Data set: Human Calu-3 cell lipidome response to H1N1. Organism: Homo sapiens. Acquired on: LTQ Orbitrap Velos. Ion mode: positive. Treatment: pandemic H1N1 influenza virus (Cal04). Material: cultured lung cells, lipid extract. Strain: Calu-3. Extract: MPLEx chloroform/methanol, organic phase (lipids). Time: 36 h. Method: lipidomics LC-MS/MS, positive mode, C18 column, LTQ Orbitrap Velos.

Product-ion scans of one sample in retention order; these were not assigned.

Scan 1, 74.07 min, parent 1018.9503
| Peak m/z | Relative |
| :--- | :--- |
| 95.0843 | 0.253 |
| 97.0999 | 0.167 |
| 109.0995 | 0.171 |
| 135.1148 | 0.160 |
| 265.2488 | 0.168 |
| 266.2516 | 0.152 |
| 603.5228 | 0.131 |
| 604.5281 | 0.425 |
| 605.5328 | 0.349 |
| 632.5570 | 0.161 |
| 691.6415 | 0.144 |
| 717.6599 | 0.290 |
| 718.6680 | 0.732 |
| 719.6709 | 1.000 |

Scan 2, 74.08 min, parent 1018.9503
| Peak m/z | Relative |
| :--- | :--- |
| 603.5993 | 0.231 |
| 604.5678 | 0.491 |
| 605.5604 | 0.337 |
| 606.6022 | 0.122 |
| 632.7162 | 0.162 |
| 633.6104 | 0.089 |
| 690.6671 | 0.209 |
| 691.7118 | 0.143 |
| 716.7341 | 0.132 |
| 717.7419 | 0.416 |
| 718.7223 | 1.000 |
| 719.7113 | 0.757 |
| 1000.9727 | 0.183 |
| 1001.9545 | 0.244 |

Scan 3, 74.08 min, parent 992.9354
| Peak m/z | Relative |
| :--- | :--- |
| 95.0843 | 0.398 |
| 97.0998 | 0.233 |
| 109.0996 | 0.323 |
| 577.5095 | 0.231 |
| 578.5135 | 0.696 |
| 579.5161 | 0.547 |
| 606.5439 | 0.283 |
| 607.5480 | 0.308 |
| 690.6380 | 0.231 |
| 691.6433 | 0.494 |
| 692.6514 | 0.742 |
| 693.6562 | 1.000 |
| 718.6675 | 0.523 |
| 719.6706 | 0.778 |

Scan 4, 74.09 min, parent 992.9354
| Peak m/z | Relative |
| :--- | :--- |
| 577.5669 | 0.398 |
| 578.5729 | 0.876 |
| 579.5874 | 0.838 |
| 605.6337 | 0.142 |
| 606.6252 | 0.437 |
| 607.5935 | 0.354 |
| 690.7242 | 0.294 |
| 691.7164 | 0.564 |
| 692.7311 | 0.992 |
| 693.7126 | 1.000 |
| 717.7947 | 0.138 |
| 718.7883 | 0.641 |
| 719.7430 | 0.921 |
| 976.0590 | 0.231 |

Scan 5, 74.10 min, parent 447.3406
| Peak m/z | Relative |
| :--- | :--- |
| 141.1303 | 0.607 |
| 149.0458 | 0.066 |
| 268.1938 | 0.040 |
| 289.1358 | 1.000 |
| 303.1896 | 0.042 |
| 307.2905 | 0.277 |
| 335.6972 | 0.048 |
| 385.2238 | 0.043 |
| 387.1349 | 0.047 |
| 397.4517 | 0.062 |
| 403.7915 | 0.051 |
| 429.2747 | 0.241 |
| 430.3469 | 0.260 |
| 431.3253 | 0.037 |

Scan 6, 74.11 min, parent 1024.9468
| Peak m/z | Relative |
| :--- | :--- |
| 613.6205 | 0.054 |
| 641.6730 | 0.037 |
| 675.7499 | 0.333 |
| 678.8882 | 0.062 |
| 725.7053 | 0.037 |
| 738.7679 | 0.045 |
| 739.7457 | 0.086 |
| 740.7985 | 0.047 |
| 741.7677 | 0.116 |
| 751.7196 | 0.038 |
| 767.8022 | 0.039 |
| 1006.1189 | 0.048 |
| 1007.3568 | 0.135 |
| 1007.9957 | 1.000 |

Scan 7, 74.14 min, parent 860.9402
| Peak m/z | Relative |
| :--- | :--- |
| 184.0357 | 0.473 |
| 185.1127 | 0.595 |
| 297.0942 | 0.302 |
| 498.3683 | 0.335 |
| 524.4541 | 0.346 |
| 604.4630 | 1.000 |
| 718.4966 | 0.347 |
| 737.8610 | 0.405 |
| 786.6635 | 0.444 |
| 800.9388 | 0.630 |
| 824.1089 | 0.351 |
| 834.5051 | 0.363 |
| 842.9034 | 0.297 |
| 843.9048 | 0.660 |

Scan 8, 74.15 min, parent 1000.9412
| Peak m/z | Relative |
| :--- | :--- |
| 184.0705 | 1.000 |
| 215.9194 | 0.184 |
| 301.8658 | 0.173 |
| 330.9518 | 0.188 |
| 388.0266 | 0.438 |
| 389.0290 | 0.687 |
| 390.0292 | 0.903 |
| 396.3108 | 0.194 |
| 425.0065 | 0.459 |
| 426.0042 | 0.604 |
| 456.3091 | 0.184 |
| 598.9805 | 0.214 |
| 883.6772 | 0.255 |
| 980.2736 | 0.179 |

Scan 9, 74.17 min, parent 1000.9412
| Peak m/z | Relative |
| :--- | :--- |
| 425.0425 | 0.428 |
| 426.1222 | 0.525 |
| 633.6227 | 1.000 |
| 702.9258 | 0.328 |
| 719.2373 | 0.469 |
| 723.4330 | 0.280 |
| 837.6077 | 0.381 |
| 941.5060 | 0.815 |
| 942.3228 | 0.582 |
| 963.8569 | 0.293 |
| 966.3583 | 0.369 |
| 983.4066 | 0.917 |
| 984.2543 | 0.971 |
| 985.0109 | 0.664 |

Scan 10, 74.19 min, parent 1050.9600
| Peak m/z | Relative |
| :--- | :--- |
| 450.2877 | 0.577 |
| 650.7052 | 0.649 |
| 767.5032 | 0.573 |
| 794.7362 | 0.469 |
| 837.0189 | 0.624 |
| 965.6296 | 0.640 |
| 970.9957 | 0.538 |
| 995.2480 | 0.688 |
| 1006.0131 | 1.000 |
| 1007.2272 | 0.849 |
| 1009.1625 | 0.812 |
| 1014.2196 | 0.496 |
| 1025.0875 | 0.536 |
| 1033.5997 | 0.755 |

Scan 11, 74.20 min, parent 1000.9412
| Peak m/z | Relative |
| :--- | :--- |
| 92.9626 | 0.108 |
| 95.0846 | 0.291 |
| 136.8625 | 0.120 |
| 178.1825 | 0.112 |
| 183.0117 | 0.111 |
| 184.0705 | 1.000 |
| 388.0259 | 0.598 |
| 389.0235 | 0.204 |
| 390.0290 | 0.299 |
| 423.9979 | 0.185 |
| 486.4146 | 0.123 |
| 852.1948 | 0.128 |
| 926.6043 | 0.131 |
| 929.6491 | 0.120 |

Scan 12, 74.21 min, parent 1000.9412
| Peak m/z | Relative |
| :--- | :--- |
| 603.5688 | 0.097 |
| 650.7216 | 0.102 |
| 651.6936 | 0.087 |
| 673.6626 | 0.098 |
| 701.7408 | 0.445 |
| 715.8220 | 0.110 |
| 716.8069 | 0.116 |
| 717.7615 | 0.080 |
| 727.7639 | 0.078 |
| 940.8210 | 0.215 |
| 959.2947 | 0.076 |
| 982.2422 | 0.143 |
| 982.9988 | 0.455 |
| 983.9833 | 1.000 |

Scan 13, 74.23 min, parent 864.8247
| Peak m/z | Relative |
| :--- | :--- |
| 383.1744 | 0.193 |
| 394.3589 | 0.168 |
| 408.4796 | 0.186 |
| 552.5919 | 0.210 |
| 565.5416 | 0.465 |
| 591.5995 | 1.000 |
| 635.4648 | 0.228 |
| 679.5474 | 0.411 |
| 752.7922 | 0.360 |
| 793.7494 | 0.181 |
| 805.0820 | 0.466 |
| 805.9526 | 0.316 |
| 846.4713 | 0.876 |
| 847.6039 | 0.583 |

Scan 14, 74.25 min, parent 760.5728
| Peak m/z | Relative |
| :--- | :--- |
| 183.9953 | 1.000 |
| 280.9896 | 0.022 |
| 503.0820 | 0.022 |
| 505.1561 | 0.034 |
| 547.3661 | 0.038 |
| 619.7256 | 0.044 |
| 702.5658 | 0.026 |
| 742.0447 | 0.025 |
| 742.6604 | 0.053 |
| 743.6301 | 0.084 |

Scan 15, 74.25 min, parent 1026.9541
| Peak m/z | Relative |
| :--- | :--- |
| 95.0840 | 0.103 |
| 106.8682 | 0.078 |
| 184.0704 | 1.000 |
| 263.8871 | 0.074 |
| 330.9590 | 0.103 |
| 388.0283 | 0.259 |
| 389.0274 | 0.244 |
| 390.0292 | 0.650 |
| 426.3433 | 0.076 |
| 452.0238 | 0.075 |
| 631.4945 | 0.126 |
| 685.4865 | 0.073 |
| 859.8755 | 0.073 |
| 936.2474 | 0.076 |

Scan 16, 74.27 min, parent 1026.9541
| Peak m/z | Relative |
| :--- | :--- |
| 577.6390 | 0.078 |
| 631.6152 | 0.086 |
| 645.6855 | 0.097 |
| 659.7532 | 0.070 |
| 660.6639 | 0.060 |
| 676.8790 | 0.069 |
| 677.8654 | 0.097 |
| 679.9825 | 0.079 |
| 699.8059 | 0.088 |
| 727.9071 | 0.188 |
| 966.0608 | 0.063 |
| 967.1366 | 0.083 |
| 1009.3484 | 0.246 |
| 1010.0592 | 1.000 |

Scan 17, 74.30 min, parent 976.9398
| Peak m/z | Relative |
| :--- | :--- |
| 583.6668 | 0.230 |
| 621.5797 | 0.270 |
| 648.6807 | 0.236 |
| 675.8038 | 0.210 |
| 676.6937 | 0.600 |
| 677.7024 | 0.476 |
| 689.8865 | 0.181 |
| 701.7585 | 0.200 |
| 702.8613 | 0.271 |
| 703.7363 | 0.501 |
| 916.4364 | 0.212 |
| 932.5768 | 0.175 |
| 958.9426 | 0.776 |
| 959.9559 | 1.000 |

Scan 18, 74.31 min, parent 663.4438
| Peak m/z | Relative |
| :--- | :--- |
| 551.3779 | 0.142 |
| 607.4434 | 1.000 |

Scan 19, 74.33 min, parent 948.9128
| Peak m/z | Relative |
| :--- | :--- |
| 436.3898 | 0.385 |
| 603.5919 | 0.405 |
| 792.0896 | 0.466 |
| 813.4706 | 0.855 |
| 846.8184 | 0.712 |
| 848.6322 | 0.512 |
| 862.3005 | 0.369 |
| 888.7838 | 0.811 |
| 890.0468 | 0.660 |
| 892.0581 | 0.373 |
| 910.0203 | 1.000 |
| 916.4070 | 0.473 |
| 922.0254 | 0.357 |
| 930.8215 | 0.783 |

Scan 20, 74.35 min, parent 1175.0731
| Peak m/z | Relative |
| :--- | :--- |
| 793.7133 | 0.704 |
| 890.8041 | 0.612 |
| 893.7397 | 0.835 |
| 921.8231 | 0.520 |
| 1015.0356 | 0.558 |
| 1087.2198 | 0.505 |
| 1115.8337 | 0.440 |
| 1117.5287 | 0.624 |
| 1120.0580 | 0.432 |
| 1134.3069 | 0.759 |
| 1138.6663 | 0.451 |
| 1156.1039 | 1.000 |
| 1157.0110 | 0.827 |
| 1172.1466 | 0.745 |

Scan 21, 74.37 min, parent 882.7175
| Peak m/z | Relative |
| :--- | :--- |
| 183.9815 | 0.332 |
| 546.6531 | 0.287 |
| 616.7465 | 0.335 |
| 633.7516 | 0.433 |
| 642.9445 | 0.540 |
| 699.3368 | 0.328 |
| 744.8516 | 0.265 |
| 780.0104 | 0.262 |
| 823.4008 | 0.463 |
| 842.1909 | 0.314 |
| 851.2551 | 0.283 |
| 855.0977 | 0.428 |
| 864.0575 | 1.000 |
| 865.2079 | 0.644 |

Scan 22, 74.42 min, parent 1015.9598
| Peak m/z | Relative |
| :--- | :--- |
| 389.0274 | 0.159 |
| 390.0400 | 0.188 |
| 453.2078 | 0.282 |
| 604.6168 | 0.274 |
| 715.9823 | 0.168 |
| 716.7839 | 0.160 |
| 748.0740 | 0.136 |
| 901.2159 | 0.134 |
| 955.9609 | 0.163 |
| 970.2849 | 0.176 |
| 981.1340 | 0.120 |
| 997.6973 | 0.195 |
| 999.1013 | 0.262 |
| 1015.9503 | 1.000 |

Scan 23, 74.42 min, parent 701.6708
| Peak m/z | Relative |
| :--- | :--- |
| 93.0692 | 0.028 |
| 95.0843 | 0.260 |
| 97.0999 | 1.000 |
| 107.0841 | 0.031 |
| 109.0997 | 0.211 |
| 111.1152 | 0.546 |
| 121.0994 | 0.099 |
| 123.1151 | 0.098 |
| 125.1307 | 0.119 |
| 135.1148 | 0.089 |
| 137.1307 | 0.053 |
| 149.1301 | 0.051 |
| 293.2787 | 0.030 |
| 701.6706 | 0.072 |

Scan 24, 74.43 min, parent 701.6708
| Peak m/z | Relative |
| :--- | :--- |
| 191.2350 | 0.089 |
| 219.2623 | 0.105 |
| 247.2909 | 0.086 |
| 275.2560 | 0.079 |
| 289.3056 | 0.225 |
| 307.3347 | 0.482 |
| 335.2549 | 0.170 |
| 349.3116 | 0.082 |
| 373.3921 | 0.419 |
| 391.4313 | 1.000 |
| 419.5070 | 0.611 |
| 433.4995 | 0.198 |
| 435.4299 | 0.125 |
| 683.7510 | 0.221 |

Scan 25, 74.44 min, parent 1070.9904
| Peak m/z | Relative |
| :--- | :--- |
| 590.6564 | 0.064 |
| 603.6271 | 0.068 |
| 657.7849 | 0.072 |
| 659.7509 | 0.095 |
| 687.7244 | 1.000 |
| 689.9620 | 0.203 |
| 716.0654 | 0.082 |
| 743.8955 | 0.079 |
| 771.9601 | 0.378 |
| 797.9663 | 0.061 |
| 958.9978 | 0.101 |
| 1039.0314 | 0.071 |
| 1052.8060 | 0.493 |
| 1054.1075 | 0.724 |

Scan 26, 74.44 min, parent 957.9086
| Peak m/z | Relative |
| :--- | :--- |
| 95.0844 | 0.623 |
| 97.0999 | 1.000 |
| 107.0841 | 0.139 |
| 109.0997 | 0.450 |
| 111.1153 | 0.468 |
| 121.0997 | 0.208 |
| 123.1151 | 0.225 |
| 125.1303 | 0.111 |
| 135.1150 | 0.308 |
| 149.1300 | 0.200 |
| 153.1248 | 0.100 |
| 163.1459 | 0.160 |
| 257.2437 | 0.252 |
| 285.2747 | 0.155 |

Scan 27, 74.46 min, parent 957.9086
| Peak m/z | Relative |
| :--- | :--- |
| 349.3064 | 0.081 |
| 563.5935 | 0.305 |
| 589.6068 | 0.112 |
| 591.5457 | 0.159 |
| 605.7230 | 0.072 |
| 619.6861 | 0.117 |
| 645.8002 | 0.085 |
| 647.7609 | 0.278 |
| 673.7032 | 0.229 |
| 675.8308 | 0.635 |
| 689.7194 | 0.060 |
| 701.7992 | 1.000 |
| 939.5283 | 0.055 |
| 940.2532 | 0.071 |

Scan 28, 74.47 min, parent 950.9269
| Peak m/z | Relative |
| :--- | :--- |
| 537.5680 | 0.075 |
| 563.6508 | 0.087 |
| 564.9283 | 0.148 |
| 565.6730 | 0.170 |
| 649.7350 | 0.218 |
| 650.7142 | 0.312 |
| 651.7786 | 0.507 |
| 675.8077 | 0.141 |
| 676.8032 | 0.568 |
| 677.7826 | 1.000 |
| 678.7684 | 0.082 |
| 691.8591 | 0.111 |
| 932.7980 | 0.280 |
| 934.0114 | 0.736 |

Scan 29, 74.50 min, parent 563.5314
| Peak m/z | Relative |
| :--- | :--- |
| 123.1631 | 0.194 |
| 135.1145 | 0.176 |
| 149.1437 | 0.117 |
| 191.1756 | 0.167 |
| 225.2036 | 0.138 |
| 239.2661 | 0.123 |
| 265.1812 | 0.112 |
| 281.2395 | 0.388 |
| 297.3393 | 0.137 |
| 307.2886 | 1.000 |
| 487.4544 | 0.124 |
| 503.2987 | 0.187 |
| 545.4323 | 0.809 |
| 546.4810 | 0.237 |

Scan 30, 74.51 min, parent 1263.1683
| Peak m/z | Relative |
| :--- | :--- |
| 637.6664 | 0.237 |
| 691.8848 | 0.285 |
| 769.2319 | 0.318 |
| 786.6927 | 0.328 |
| 1075.8358 | 0.251 |
| 1103.2443 | 0.207 |
| 1149.1576 | 0.282 |
| 1151.9613 | 0.308 |
| 1204.4851 | 0.328 |
| 1218.2657 | 0.348 |
| 1227.0226 | 0.468 |
| 1244.3099 | 0.201 |
| 1245.3472 | 0.740 |
| 1246.2257 | 1.000 |

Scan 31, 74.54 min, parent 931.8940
| Peak m/z | Relative |
| :--- | :--- |
| 369.3644 | 0.048 |
| 537.5907 | 0.046 |
| 563.6123 | 0.565 |
| 577.6796 | 0.043 |
| 604.6064 | 0.051 |
| 631.6044 | 0.062 |
| 632.6638 | 0.138 |
| 647.6420 | 0.063 |
| 649.8165 | 0.148 |
| 663.7367 | 0.165 |
| 675.6806 | 1.000 |
| 689.9012 | 0.037 |
| 914.2948 | 0.049 |
| 914.9364 | 0.071 |

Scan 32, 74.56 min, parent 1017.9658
| Peak m/z | Relative |
| :--- | :--- |
| 426.1781 | 0.264 |
| 604.6007 | 0.855 |
| 632.7065 | 0.204 |
| 688.7281 | 0.474 |
| 690.7369 | 0.503 |
| 716.0095 | 0.353 |
| 717.0093 | 0.261 |
| 717.8340 | 0.514 |
| 718.7745 | 1.000 |
| 747.3103 | 0.216 |
| 956.4794 | 0.200 |
| 975.3125 | 0.369 |
| 999.6940 | 0.345 |
| 1001.0006 | 0.901 |

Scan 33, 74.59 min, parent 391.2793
| Peak m/z | Relative |
| :--- | :--- |
| 71.0875 | 0.083 |
| 113.0435 | 0.251 |
| 148.9718 | 0.805 |
| 166.9661 | 0.203 |
| 261.0258 | 0.276 |
| 279.0995 | 1.000 |
| 331.2254 | 0.031 |
| 373.2608 | 0.109 |

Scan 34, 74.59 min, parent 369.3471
| Peak m/z | Relative |
| :--- | :--- |
| 95.0844 | 0.063 |
| 109.0998 | 0.075 |
| 135.1150 | 0.117 |
| 147.1148 | 0.142 |
| 149.1304 | 0.065 |
| 161.1303 | 0.145 |
| 175.1456 | 0.070 |
| 189.1611 | 0.047 |
| 215.1763 | 0.064 |
| 233.2232 | 0.050 |
| 243.2072 | 0.067 |
| 257.2228 | 0.049 |
| 259.2385 | 0.067 |
| 369.3466 | 1.000 |

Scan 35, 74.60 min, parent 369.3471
| Peak m/z | Relative |
| :--- | :--- |
| 135.0659 | 0.378 |
| 147.0639 | 0.344 |
| 161.0936 | 0.555 |
| 175.1391 | 0.304 |
| 189.1429 | 0.399 |
| 203.1535 | 0.488 |
| 215.1631 | 0.348 |
| 229.1349 | 0.291 |
| 233.2155 | 0.687 |
| 243.1900 | 1.000 |
| 257.1989 | 0.571 |
| 259.2296 | 0.522 |
| 273.2375 | 0.426 |
| 287.2596 | 0.677 |

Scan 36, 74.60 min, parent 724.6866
| Peak m/z | Relative |
| :--- | :--- |
| 93.0687 | 0.167 |
| 95.0843 | 0.153 |
| 109.0997 | 0.172 |
| 119.0836 | 0.242 |
| 129.0534 | 0.158 |
| 133.0994 | 0.158 |
| 135.1145 | 0.109 |
| 203.1772 | 0.136 |
| 250.0871 | 0.105 |
| 266.2810 | 0.293 |
| 361.2682 | 1.000 |
| 364.2560 | 0.374 |
| 561.0161 | 0.120 |
| 672.0758 | 0.103 |

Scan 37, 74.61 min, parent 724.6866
| Peak m/z | Relative |
| :--- | :--- |
| 253.2717 | 0.126 |
| 253.9376 | 0.120 |
| 361.3060 | 0.222 |
| 364.1530 | 0.251 |
| 441.1997 | 0.179 |
| 594.9486 | 0.118 |
| 664.4061 | 0.127 |
| 665.9889 | 0.110 |
| 666.7120 | 0.147 |
| 681.5588 | 0.367 |
| 696.6755 | 0.114 |
| 697.8544 | 0.182 |
| 706.3616 | 1.000 |
| 707.3282 | 0.811 |

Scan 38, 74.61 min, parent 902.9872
| Peak m/z | Relative |
| :--- | :--- |
| 95.0842 | 0.150 |
| 97.1000 | 0.079 |
| 109.0996 | 0.111 |
| 111.1150 | 0.064 |
| 121.0995 | 0.088 |
| 123.1148 | 0.053 |
| 135.1147 | 0.078 |
| 184.0704 | 0.468 |
| 247.2378 | 0.066 |
| 265.2478 | 0.187 |
| 601.5102 | 0.080 |
| 603.5251 | 1.000 |
| 605.5383 | 0.091 |
| 629.5402 | 0.066 |

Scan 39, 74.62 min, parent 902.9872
| Peak m/z | Relative |
| :--- | :--- |
| 476.5310 | 0.029 |
| 577.6251 | 0.134 |
| 601.6223 | 0.063 |
| 603.6420 | 1.000 |
| 604.6489 | 0.052 |
| 605.6898 | 0.076 |
| 629.7145 | 0.073 |
| 646.8411 | 0.065 |
| 842.5500 | 0.038 |
| 843.7842 | 0.073 |
| 866.9990 | 0.051 |
| 867.9109 | 0.033 |
| 884.2192 | 0.051 |
| 885.8895 | 0.354 |

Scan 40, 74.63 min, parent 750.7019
| Peak m/z | Relative |
| :--- | :--- |
| 91.0530 | 0.073 |
| 93.0685 | 0.063 |
| 95.0844 | 0.063 |
| 105.0685 | 0.036 |
| 107.0845 | 0.048 |
| 109.0996 | 0.039 |
| 119.0834 | 0.059 |
| 131.0834 | 0.034 |
| 133.1008 | 0.031 |
| 184.0706 | 1.000 |
| 185.0744 | 0.246 |
| 186.0743 | 0.120 |
| 387.2847 | 0.038 |
| 400.9903 | 0.092 |

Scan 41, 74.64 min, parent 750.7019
| Peak m/z | Relative |
| :--- | :--- |
| 184.1424 | 0.236 |
| 364.3173 | 0.273 |
| 387.3941 | 0.296 |
| 390.3756 | 0.351 |
| 452.1293 | 0.219 |
| 626.4496 | 0.219 |
| 690.3221 | 0.286 |
| 693.0063 | 0.564 |
| 707.8961 | 0.225 |
| 719.5796 | 0.332 |
| 722.8959 | 0.403 |
| 732.0961 | 0.449 |
| 732.8177 | 1.000 |
| 733.7367 | 0.414 |

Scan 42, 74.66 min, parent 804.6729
| Peak m/z | Relative |
| :--- | :--- |
| 183.9610 | 1.000 |
| 184.8227 | 0.029 |
| 591.3722 | 0.034 |
| 663.5813 | 0.049 |
| 744.5414 | 0.047 |
| 761.8423 | 0.026 |
| 786.7662 | 0.110 |
| 787.8129 | 0.030 |

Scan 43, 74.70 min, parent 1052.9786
| Peak m/z | Relative |
| :--- | :--- |
| 449.1090 | 0.370 |
| 470.0944 | 0.418 |
| 657.7422 | 0.354 |
| 770.8484 | 0.407 |
| 934.9661 | 0.673 |
| 941.1158 | 1.000 |
| 949.2897 | 0.400 |
| 971.1980 | 0.519 |
| 992.9274 | 0.424 |
| 993.8662 | 0.547 |
| 1024.6691 | 0.354 |
| 1035.0648 | 0.764 |
| 1035.8213 | 0.836 |
| 1037.1001 | 0.688 |

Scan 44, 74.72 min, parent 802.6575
| Peak m/z | Relative |
| :--- | :--- |
| 183.9992 | 1.000 |
| 661.6951 | 0.040 |
| 756.9122 | 0.023 |
| 770.2772 | 0.027 |
| 784.8735 | 0.053 |

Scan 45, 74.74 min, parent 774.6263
| Peak m/z | Relative |
| :--- | :--- |
| 183.9731 | 1.000 |
| 185.0212 | 0.040 |
| 481.4634 | 0.022 |
| 510.5088 | 0.022 |
| 633.5144 | 0.020 |
| 714.7672 | 0.020 |
| 731.6959 | 0.031 |
| 738.8109 | 0.050 |
| 746.8867 | 0.021 |
| 751.9336 | 0.032 |
| 756.6487 | 0.064 |
| 757.6326 | 0.072 |

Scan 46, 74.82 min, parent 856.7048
| Peak m/z | Relative |
| :--- | :--- |
| 183.9941 | 1.000 |
| 592.5627 | 0.024 |
| 599.6620 | 0.024 |

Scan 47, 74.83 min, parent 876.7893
| Peak m/z | Relative |
| :--- | :--- |
| 95.0841 | 0.125 |
| 97.1000 | 0.069 |
| 109.1000 | 0.127 |
| 111.1149 | 0.040 |
| 123.1153 | 0.043 |
| 135.1149 | 0.059 |
| 146.9785 | 0.035 |
| 184.0709 | 0.255 |
| 247.2381 | 0.038 |
| 265.2495 | 0.147 |
| 550.6179 | 0.043 |
| 575.4936 | 0.057 |
| 577.5098 | 1.000 |
| 603.5245 | 0.463 |

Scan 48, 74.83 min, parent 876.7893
| Peak m/z | Relative |
| :--- | :--- |
| 549.6155 | 0.033 |
| 575.5566 | 0.066 |
| 577.6687 | 1.000 |
| 579.6141 | 0.061 |
| 603.5912 | 0.510 |
| 605.6395 | 0.103 |
| 620.8558 | 0.033 |
| 817.6057 | 0.143 |
| 840.4534 | 0.022 |
| 859.1298 | 0.072 |
| 859.9634 | 0.155 |

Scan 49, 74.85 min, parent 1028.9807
| Peak m/z | Relative |
| :--- | :--- |
| 390.2131 | 0.148 |
| 617.6840 | 0.191 |
| 643.8888 | 0.144 |
| 647.7251 | 0.186 |
| 659.7966 | 0.150 |
| 673.7260 | 0.519 |
| 701.7704 | 0.221 |
| 729.8091 | 0.867 |
| 755.8713 | 0.264 |
| 969.3702 | 0.312 |
| 1009.1993 | 0.150 |
| 1010.2097 | 0.249 |
| 1011.1045 | 0.685 |
| 1012.0754 | 1.000 |

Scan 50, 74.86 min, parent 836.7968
| Peak m/z | Relative |
| :--- | :--- |
| 375.8260 | 0.207 |
| 537.5932 | 0.588 |
| 551.8600 | 0.217 |
| 563.5176 | 0.352 |
| 591.7852 | 0.255 |
| 612.7945 | 0.307 |
| 648.4480 | 0.210 |
| 681.6276 | 0.201 |
| 724.9049 | 0.264 |
| 776.5626 | 0.337 |
| 777.5597 | 1.000 |
| 778.7223 | 0.382 |
| 818.8446 | 0.601 |
| 819.8427 | 0.446 |

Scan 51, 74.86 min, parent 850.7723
| Peak m/z | Relative |
| :--- | :--- |
| 95.0843 | 0.225 |
| 97.0997 | 0.102 |
| 109.0998 | 0.208 |
| 121.0998 | 0.095 |
| 123.1151 | 0.083 |
| 135.1150 | 0.075 |
| 146.9800 | 0.091 |
| 184.0706 | 1.000 |
| 239.2334 | 0.079 |
| 316.8979 | 0.143 |
| 398.9900 | 0.134 |
| 400.9907 | 0.526 |
| 551.4930 | 0.154 |
| 577.5105 | 0.186 |

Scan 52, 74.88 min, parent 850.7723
| Peak m/z | Relative |
| :--- | :--- |
| 417.4428 | 0.041 |
| 549.6324 | 0.065 |
| 550.5645 | 0.099 |
| 551.6404 | 0.384 |
| 577.6254 | 1.000 |
| 579.0067 | 0.056 |
| 579.6683 | 0.153 |
| 667.7025 | 0.038 |
| 791.6819 | 0.572 |
| 817.2384 | 0.066 |
| 821.2106 | 0.038 |
| 823.0637 | 0.045 |
| 832.7410 | 0.120 |
| 833.9122 | 0.265 |

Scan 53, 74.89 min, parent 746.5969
| Peak m/z | Relative |
| :--- | :--- |
| 184.0039 | 1.000 |
| 184.9301 | 0.026 |
| 547.4192 | 0.033 |
| 605.5858 | 0.104 |
| 727.8019 | 0.048 |
| 728.7592 | 0.043 |
| 729.7303 | 0.037 |

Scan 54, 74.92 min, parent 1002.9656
| Peak m/z | Relative |
| :--- | :--- |
| 591.8104 | 0.106 |
| 592.6592 | 0.105 |
| 619.5917 | 0.084 |
| 620.7236 | 0.135 |
| 648.7724 | 0.220 |
| 676.7355 | 0.109 |
| 703.7832 | 0.141 |
| 704.7507 | 0.182 |
| 729.8251 | 0.088 |
| 730.7570 | 0.375 |
| 969.1567 | 0.213 |
| 985.3667 | 0.081 |
| 986.3994 | 0.109 |
| 987.1299 | 1.000 |

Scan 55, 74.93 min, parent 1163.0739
| Peak m/z | Relative |
| :--- | :--- |
| 667.3906 | 0.249 |
| 780.7653 | 0.309 |
| 805.7449 | 0.342 |
| 835.9298 | 0.675 |
| 838.6067 | 0.387 |
| 861.8540 | 0.447 |
| 889.7649 | 0.322 |
| 1064.8882 | 0.272 |
| 1086.9249 | 0.659 |
| 1118.5105 | 0.246 |
| 1119.5474 | 0.319 |
| 1143.1702 | 0.385 |
| 1145.0570 | 1.000 |
| 1153.6859 | 0.385 |

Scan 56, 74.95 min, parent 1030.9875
| Peak m/z | Relative |
| :--- | :--- |
| 647.6829 | 0.121 |
| 649.8150 | 0.116 |
| 675.7904 | 0.179 |
| 676.8145 | 0.159 |
| 677.8362 | 0.162 |
| 702.7540 | 0.085 |
| 703.7200 | 0.144 |
| 730.9327 | 0.264 |
| 731.8965 | 0.234 |
| 757.8586 | 0.141 |
| 971.3206 | 0.091 |
| 972.5344 | 0.107 |
| 1012.4447 | 0.149 |
| 1014.0137 | 1.000 |

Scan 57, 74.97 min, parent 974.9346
| Peak m/z | Relative |
| :--- | :--- |
| 426.0219 | 0.252 |
| 546.6860 | 0.190 |
| 661.7914 | 0.231 |
| 667.0570 | 0.326 |
| 667.7463 | 0.242 |
| 673.7893 | 0.201 |
| 697.5118 | 0.188 |
| 781.7830 | 0.182 |
| 796.8115 | 0.184 |
| 844.9778 | 0.263 |
| 916.8367 | 0.263 |
| 932.8774 | 0.252 |
| 956.6610 | 1.000 |
| 957.8087 | 0.415 |

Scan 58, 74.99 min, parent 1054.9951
| Peak m/z | Relative |
| :--- | :--- |
| 716.0007 | 0.101 |
| 890.3715 | 0.118 |
| 892.5219 | 0.115 |
| 937.2291 | 0.161 |
| 937.9996 | 0.161 |
| 955.3619 | 0.148 |
| 1008.2650 | 0.336 |
| 1011.5779 | 0.202 |
| 1012.2642 | 0.217 |
| 1013.2323 | 0.249 |
| 1016.8749 | 0.105 |
| 1022.5641 | 0.142 |
| 1033.0691 | 0.266 |
| 1037.2288 | 1.000 |

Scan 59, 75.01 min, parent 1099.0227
| Peak m/z | Relative |
| :--- | :--- |
| 390.0453 | 0.145 |
| 424.0840 | 0.110 |
| 426.0685 | 0.495 |
| 452.0983 | 0.146 |
| 603.6788 | 0.230 |
| 674.8795 | 0.111 |
| 687.6984 | 1.000 |
| 689.7048 | 0.150 |
| 715.7617 | 0.656 |
| 771.8252 | 0.124 |
| 799.9064 | 0.501 |
| 1051.2200 | 0.132 |
| 1081.1376 | 0.227 |
| 1082.1827 | 0.810 |

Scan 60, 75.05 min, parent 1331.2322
| Peak m/z | Relative |
| :--- | :--- |
| 463.4118 | 0.113 |
| 546.7535 | 0.100 |
| 613.7731 | 0.101 |
| 865.9784 | 0.101 |
| 886.0450 | 0.097 |
| 889.9580 | 0.117 |
| 927.3408 | 0.220 |
| 1277.6062 | 0.120 |
| 1286.4188 | 0.094 |
| 1288.5809 | 0.108 |
| 1297.4062 | 0.103 |
| 1313.7043 | 0.127 |
| 1314.4174 | 0.186 |
| 1315.3815 | 1.000 |
